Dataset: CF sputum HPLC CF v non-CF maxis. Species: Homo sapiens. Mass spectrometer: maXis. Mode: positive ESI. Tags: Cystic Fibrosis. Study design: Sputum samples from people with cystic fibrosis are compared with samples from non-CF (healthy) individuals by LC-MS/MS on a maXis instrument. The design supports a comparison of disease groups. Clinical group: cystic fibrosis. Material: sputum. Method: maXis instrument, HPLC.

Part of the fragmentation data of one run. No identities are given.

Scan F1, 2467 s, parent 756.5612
146.9825 85
184.0728 100
204.1811 16
226.9494 15
361.2738 56
363.2801 17
393.3000 14
551.5060 13
573.4874 51
697.4727 40

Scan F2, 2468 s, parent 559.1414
559.1317 100

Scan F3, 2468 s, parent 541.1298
176.9913 50
223.0683 44
224.0593 57
282.0544 42
286.0031 50
301.0586 97
355.0703 65
356.0720 100
357.0659 88
372.1106 44

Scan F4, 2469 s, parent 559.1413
559.1320 100

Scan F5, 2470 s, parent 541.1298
224.0659 68
225.0594 97
285.0113 71
287.0060 73
300.0637 82
301.0586 63
355.0668 100
356.0684 75
357.0652 82
358.0709 85

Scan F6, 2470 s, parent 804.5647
120.9670 12
146.9806 12
164.0071 12
184.0724 100
226.9500 20
294.9344 12
385.2703 10
417.3057 10
621.4717 10
745.4816 22

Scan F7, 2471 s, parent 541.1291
223.0608 35
225.0558 43
226.0377 28
286.0091 34
287.0047 70
301.0541 30
356.0644 46
357.0667 100
358.0660 40
373.0927 40

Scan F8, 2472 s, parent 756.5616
146.9827 52
184.0738 100
185.0772 15
226.9524 14
361.2729 37
362.2760 29
392.2881 16
573.4859 33
697.4803 28
698.4849 12

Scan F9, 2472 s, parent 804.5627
146.9832 19
164.0067 19
184.0726 100
226.9510 24
435.1591 12
461.1867 19
621.4877 22
622.4977 14
745.4724 40
746.4891 14

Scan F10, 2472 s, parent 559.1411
559.1332 100

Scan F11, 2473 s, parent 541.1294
223.0638 56
225.0570 62
227.0445 48
267.0001 67
283.0451 65
299.0734 58
300.0620 56
355.0681 80
356.0698 51
357.0674 100

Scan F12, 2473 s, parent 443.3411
109.1009 100
163.1507 87
207.0320 96
235.1245 83
275.1250 87
296.8782 83
327.1879 83
441.3045 65

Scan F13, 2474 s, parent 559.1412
559.1320 100

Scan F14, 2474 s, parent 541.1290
223.0603 45
227.0418 58
268.9913 48
286.0088 53
287.0056 38
299.0604 43
355.0722 98
356.0720 59
357.0659 100
361.0221 52

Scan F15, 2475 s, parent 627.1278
137.0027 12
325.2201 6
468.1116 5
541.1187 10
542.1179 5
559.1294 100
560.1306 37
561.1273 33
562.1242 11
581.1068 9

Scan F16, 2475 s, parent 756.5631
146.9822 61
184.0735 100
226.9516 9
361.2694 23
362.2746 22
363.2913 10
551.5071 15
573.4874 27
574.4919 11
697.4736 16

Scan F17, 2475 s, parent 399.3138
117.0658 80
184.0773 73
191.0856 70
222.1092 67
234.1344 83
238.2501 70
264.2755 67
340.3513 87
379.3125 87
397.3253 100

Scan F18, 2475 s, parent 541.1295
167.0538 38
223.0606 63
281.0490 50
285.0097 71
299.0603 55
301.0575 84
302.0591 40
355.0747 64
356.0730 100
357.0664 64

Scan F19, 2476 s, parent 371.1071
149.0459 25
265.0236 16
266.9996 31
268.9799 13
281.0521 17
283.0287 20
284.0384 14
285.0100 100
299.0617 29
303.0193 14

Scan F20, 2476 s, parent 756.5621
124.9985 13
146.9813 100
184.0732 100
203.1802 13
361.2743 46
362.2765 33
363.2869 22
573.4890 19
697.4852 21
756.5511 39

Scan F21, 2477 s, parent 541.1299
224.0675 89
225.0574 56
226.0398 49
286.0043 74
287.0051 61
300.0628 100
301.0661 88
355.0693 49
356.0729 49
357.0710 72

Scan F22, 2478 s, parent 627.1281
137.0005 5
226.9491 8
359.0514 5
467.0972 5
541.1240 10
559.1308 100
560.1321 51
561.1316 32
562.1264 10
581.1233 6

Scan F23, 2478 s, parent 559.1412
559.1323 100

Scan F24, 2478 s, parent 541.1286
224.0647 43
225.0484 77
268.9983 36
285.0106 78
286.0110 58
301.0596 61
355.0714 100
356.0691 66
357.0668 60
539.4025 46

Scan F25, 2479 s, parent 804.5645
146.9799 15
184.0733 100
226.9534 13
387.2893 16
430.9067 16
461.1907 14
621.4903 27
740.5441 15
745.4827 18
804.5571 31

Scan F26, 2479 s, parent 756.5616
146.9813 62
184.0709 100
226.9515 10
361.2735 23
362.2797 10
393.3061 12
573.4824 34
697.4780 20
698.4739 14
756.5513 26

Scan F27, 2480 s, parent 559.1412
559.1329 100

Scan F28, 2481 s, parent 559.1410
559.1331 100

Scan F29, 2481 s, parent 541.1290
225.0625 3
268.0012 2
286.0110 2
299.0913 2
304.0188 2
355.0728 2
356.0724 4
357.0724 4
358.0651 2
541.1224 100

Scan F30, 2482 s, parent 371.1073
149.0477 15
266.9979 38
268.9792 16
269.9804 16
281.0509 22
284.0274 15
285.0090 100
287.0107 20
299.0606 30
369.4241 19
